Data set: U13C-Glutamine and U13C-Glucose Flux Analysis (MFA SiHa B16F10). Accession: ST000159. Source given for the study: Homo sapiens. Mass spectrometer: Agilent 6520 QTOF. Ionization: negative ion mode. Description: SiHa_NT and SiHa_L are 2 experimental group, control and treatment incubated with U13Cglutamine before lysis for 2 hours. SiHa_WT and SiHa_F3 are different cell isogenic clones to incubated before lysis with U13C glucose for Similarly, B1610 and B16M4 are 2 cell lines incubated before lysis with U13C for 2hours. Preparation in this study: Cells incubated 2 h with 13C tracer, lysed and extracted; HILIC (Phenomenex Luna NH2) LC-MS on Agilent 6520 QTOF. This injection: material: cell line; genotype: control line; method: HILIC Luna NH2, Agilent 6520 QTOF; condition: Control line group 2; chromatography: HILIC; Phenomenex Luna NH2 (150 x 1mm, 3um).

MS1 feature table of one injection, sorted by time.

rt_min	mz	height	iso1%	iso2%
30.90	176.930	1.2e3	-	-
30.91	249.032	1.8e3	-	-
30.93	254.905	1.2e3	-	-
30.93	267.143	1.1e3	-	-
30.93	412.824	1.1e3	-	-
30.96	845.658	1.1e3	-	-
30.98	270.882	1.0e3	-	-
31.01	212.077	1.0e3	-	-
31.10	845.667	1.1e3	-	-
31.13	176.927	1.1e3	-	-
31.15	177.041	1.9e3	-	-
31.15	157.122	1.3e3	-	-
31.15	398.864	1.1e3	-	-
31.16	235.180	1.7e3	-	-
31.18	211.078	2.3e3	-	-
31.18	463.322	1.1e3	-	-
31.20	847.635	2.6e3	-	-
31.23	141.016	1.5e3	-	-
31.25	192.069	1.4e3	-	-
31.25	334.143	1.1e3	-	-
31.26	435.083	1.0e3	-	-
31.28	176.929	1.3e3	-	-
31.30	150.935	1.3e3	-	-
31.30	209.067	1.1e3	-	-
31.31	157.125	1.3e3	-	-
31.35	849.618	2.6e3	-	-
31.35	851.619	1.4e3	53	-
31.40	465.153	1.6e3	-	-
31.40	414.872	1.1e3	-	-
31.41	968.000	1.2e3	-	-
31.43	291.099	1.0e3	-	-
31.45	407.160	1.0e3	-	-
31.46	395.867	1.2e3	-	-
31.53	325.028	2.0e3	-	-
31.53	442.135	1.3e3	-	-
31.55	409.240	1.2e3	-	-
31.56	253.020	1.5e3	-	-
31.58	465.149	1.2e3	-	-
31.58	192.903	1.0e3	-	-
31.61	208.072	1.9e3	-	-
31.61	435.083	1.0e3	-	-
31.66	249.033	2.0e3	-	-
31.70	728.558	1.8e3	-	-
31.71	519.109	1.2e3	-	-
31.73	356.995	1.1e3	-	-
31.76	880.028	1.4e3	-	-
31.76	850.619	1.2e3	-	-
31.80	157.123	1.4e3	-	-
31.80	272.101	1.0e3	-	-
31.81	465.155	1.4e3	-	-
31.81	143.108	1.0e3	-	-
31.83	722.512	1.5e3	64	28
31.90	318.149	1.1e3	-	-
31.93	261.057	1.1e3	-	-
31.93	409.238	1.0e3	-	-
31.95	235.181	1.7e3	-	-
31.95	143.106	1.0e3	-	-
31.96	748.529	1.4e3	46	-
31.96	414.872	1.2e3	-	-
31.98	729.559	1.0e3	-	-
32.00	443.131	1.6e3	-	-
32.00	150.937	1.0e3	-	-
32.01	465.150	1.7e3	-	-
32.03	274.881	1.0e3	-	-
32.08	254.907	1.0e3	-	-
32.11	233.925	1.9e3	-	-
32.16	332.269	1.5e3	-	-
32.23	291.099	1.0e3	-	-
32.26	465.157	1.5e3	-	-
32.26	261.056	1.1e3	-	-
32.31	211.077	2.1e3	-	-
32.40	287.911	1.1e3	-	-
32.45	227.201	2.0e3	-	-
32.45	778.572	1.0e3	-	-
32.53	442.134	1.3e3	-	-
32.55	157.123	1.9e3	-	-
32.56	274.052	1.1e3	-	-
32.58	253.019	1.8e3	-	-
32.58	338.897	1.0e3	-	-
32.61	209.068	1.2e3	-	-
32.63	177.041	1.7e3	-	-
32.65	442.131	1.0e3	-	-
32.66	289.060	2.2e3	-	-
32.66	465.154	1.7e3	-	-
32.66	418.078	1.0e3	-	-
32.68	254.904	1.1e3	-	-
32.70	352.856	1.4e3	-	-
32.71	270.881	1.0e3	-	-
32.76	138.939	1.1e3	-	-
32.78	261.057	1.4e3	-	-
32.78	338.895	1.1e3	-	-
32.78	873.670	1.1e3	-	-
32.80	778.564	1.0e3	60	-
32.81	285.096	3.4e3	-	-
32.81	465.158	1.5e3	-	-
32.85	873.680	1.1e3	-	-
32.90	214.911	1.1e3	-	-
32.93	291.101	1.1e3	-	-
33.00	253.015	1.7e3	-	-
33.01	345.085	1.0e3	-	-
